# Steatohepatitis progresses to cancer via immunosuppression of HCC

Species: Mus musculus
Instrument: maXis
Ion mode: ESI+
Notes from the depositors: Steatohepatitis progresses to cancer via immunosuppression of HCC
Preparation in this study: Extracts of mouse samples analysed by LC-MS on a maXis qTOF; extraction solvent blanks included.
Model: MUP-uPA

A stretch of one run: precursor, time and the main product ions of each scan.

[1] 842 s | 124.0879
m/z (Th);rel. int.
83.059;1
124.088;100

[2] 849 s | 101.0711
m/z (Th);rel. int.
100.040;6
100.074;14
101.031;5
101.071;100

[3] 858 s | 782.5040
m/z (Th);rel. int.
90.035;3
125.097;3
363.924;4
466.266;4
487.331;3
505.341;3
525.358;3
743.618;4
754.158;3
764.195;5
764.530;5
768.057;3
778.557;4
779.537;5
780.473;4
780.577;4
780.914;4
782.497;100

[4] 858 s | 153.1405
m/z (Th);rel. int.
125.071;9
136.076;6
137.083;5
153.142;100

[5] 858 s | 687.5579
m/z (Th);rel. int.
188.156;2
227.150;2
344.790;3
349.280;2
409.304;2
503.835;2
557.733;2
577.402;2
587.476;2
616.572;2
629.585;3
673.821;2
684.560;3
685.391;2
685.426;3
685.542;12
685.585;5
687.557;100

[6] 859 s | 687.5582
m/z (Th);rel. int.
124.090;2
169.197;2
223.132;3
273.191;2
402.255;2
447.377;3
487.423;2
546.422;2
547.454;2
617.523;3
618.525;2
667.475;2
680.449;2
684.310;2
684.550;2
684.583;2
685.542;18
687.558;100

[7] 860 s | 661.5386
m/z (Th);rel. int.
117.094;3
261.228;3
263.165;12
287.202;8
305.877;3
335.264;3
374.241;3
389.257;8
421.376;3
447.292;3
535.370;3
591.481;7
612.412;3
638.299;3
658.540;18
659.545;20
659.613;3
661.540;100

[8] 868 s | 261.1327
m/z (Th);rel. int.
90.976;17
124.091;11
191.993;8
202.109;8
215.119;7
259.273;8
261.134;100

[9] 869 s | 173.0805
m/z (Th);rel. int.
117.056;6
146.075;7
160.101;5
173.082;100

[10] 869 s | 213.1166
m/z (Th);rel. int.
130.090;17
145.028;10
152.008;9
172.082;5
173.093;5
213.115;100

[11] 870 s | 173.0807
m/z (Th);rel. int.
130.060;7
144.075;5
150.925;9
173.081;100

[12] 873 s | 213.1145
m/z (Th);rel. int.
97.101;10
129.049;6
130.089;7
153.161;12
158.086;6
171.199;9
213.116;100

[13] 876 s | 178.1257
m/z (Th);rel. int.
119.050;15
138.067;7
151.117;5
153.140;5
162.102;8
178.125;100

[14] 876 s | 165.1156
m/z (Th);rel. int.
83.060;8
108.063;6
119.976;5
120.966;7
124.090;31
125.044;5
125.089;11
126.073;7
132.087;8
135.095;6
148.090;14
165.115;100

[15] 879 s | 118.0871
m/z (Th);rel. int.
76.936;8
118.088;100

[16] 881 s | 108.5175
m/z (Th);rel. int.
87.005;82
95.012;38
96.013;58
97.009;100
98.013;76

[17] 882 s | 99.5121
m/z (Th);rel. int.
76.931;5
77.998;4
78.999;3
84.001;5
87.003;48
88.005;47
89.001;16
89.114;4
90.946;9
92.997;5
96.008;55
97.010;100
97.043;6
98.006;36

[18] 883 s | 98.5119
m/z (Th);rel. int.
77.021;5
77.034;4
78.994;4
79.996;5
82.995;5
86.007;8
87.004;100
88.003;19
90.941;5
95.014;3
95.961;7
96.009;78
97.010;64

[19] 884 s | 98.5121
m/z (Th);rel. int.
77.996;10
82.997;7
84.948;8
86.006;7
86.980;11
87.003;74
87.037;16
88.005;37
88.026;12
90.944;6
95.035;9
96.010;100
97.008;44

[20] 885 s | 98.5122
m/z (Th);rel. int.
82.997;12
86.982;5
87.004;94
88.003;22
90.004;10
90.946;8
95.874;14
96.009;70
97.009;100

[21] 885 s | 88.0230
m/z (Th);rel. int.
77.999;100

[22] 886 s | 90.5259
m/z (Th);rel. int.
79.017;15
87.004;100
87.047;8
88.005;43
88.023;58
89.006;7

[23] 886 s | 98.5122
m/z (Th);rel. int.
78.000;8
78.998;21
87.005;100
88.007;9
90.009;9
95.014;16
95.032;11
96.010;86
97.010;22

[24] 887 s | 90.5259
m/z (Th);rel. int.
78.000;7
79.019;15
79.983;4
87.004;100
88.005;6
88.024;37

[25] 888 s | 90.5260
m/z (Th);rel. int.
77.999;5
78.998;4
79.015;7
87.004;100
88.003;6
88.020;11
89.002;3

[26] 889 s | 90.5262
m/z (Th);rel. int.
77.996;7
87.004;100
88.005;6
88.025;8

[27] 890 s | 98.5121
m/z (Th);rel. int.
76.999;4
77.997;12
86.008;5
87.004;100
88.006;4
89.939;3
90.947;4
95.013;6
96.010;100
97.010;4

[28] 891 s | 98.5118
m/z (Th);rel. int.
77.996;5
86.006;9
87.004;100
87.095;2
88.023;3
89.040;2
90.946;3
95.012;3
96.008;65
97.010;5

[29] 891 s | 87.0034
m/z (Th);rel. int.
77.001;28
80.012;16
84.016;100
87.004;33

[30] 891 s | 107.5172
m/z (Th);rel. int.
75.008;15
79.017;9
84.012;16
86.006;76
87.004;24
93.019;100
95.012;28
95.132;12
97.952;8
99.002;9

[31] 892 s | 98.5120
m/z (Th);rel. int.
77.999;7
86.006;9
87.004;100
88.005;4
90.947;7
95.013;4
96.009;75
97.011;8

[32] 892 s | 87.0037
m/z (Th);rel. int.
79.987;38
84.019;72
85.016;61
87.003;100

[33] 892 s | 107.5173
m/z (Th);rel. int.
77.000;10
84.014;41
84.075;4
86.006;44
86.999;9
93.020;100
95.012;64
102.025;10

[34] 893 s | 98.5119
m/z (Th);rel. int.
77.997;13
86.003;3
87.003;100
88.951;2
90.946;5
93.098;2
93.980;2
95.011;11
96.009;99
97.010;7

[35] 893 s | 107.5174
m/z (Th);rel. int.
84.017;13
85.956;6
85.992;6
86.008;15
86.051;5
93.020;100
94.022;8
95.011;18
97.953;6
104.016;13
105.028;8

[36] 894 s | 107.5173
m/z (Th);rel. int.
75.007;8
77.001;8
84.016;34
86.006;73
87.004;13
93.020;100
95.012;38
96.012;9
97.950;7
97.991;7
98.014;9
100.992;7
102.027;10

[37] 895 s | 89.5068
m/z (Th);rel. int.
77.997;9
86.007;7
87.004;100

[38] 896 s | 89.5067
m/z (Th);rel. int.
77.999;12
86.005;5
87.004;100
88.006;2

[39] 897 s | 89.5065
m/z (Th);rel. int.
77.999;9
86.005;7
87.004;100
88.004;4

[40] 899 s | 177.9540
m/z (Th);rel. int.
88.917;10
90.947;22
91.054;33
97.992;13
111.969;31
112.990;11
114.972;24
116.974;18
118.946;23
128.949;26
131.004;85
135.000;11
135.949;13
139.964;21
149.012;100
155.975;12
159.972;15
167.025;47

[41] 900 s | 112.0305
m/z (Th);rel. int.
78.000;9
81.938;3
82.997;3
87.004;100
88.004;12
89.940;2
90.948;24
96.010;60
97.010;23
99.013;11
99.948;33
100.944;6
105.014;7
106.016;11
107.012;3
108.017;2
108.959;9
109.944;3

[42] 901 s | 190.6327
m/z (Th);rel. int.
100.969;56
114.920;36
116.966;88
123.963;46
133.963;36
137.078;44
144.980;59
145.967;45
146.976;60
146.993;44
148.993;88
149.012;41
151.008;35
153.109;45
164.985;100
167.954;37
168.949;33
182.990;35
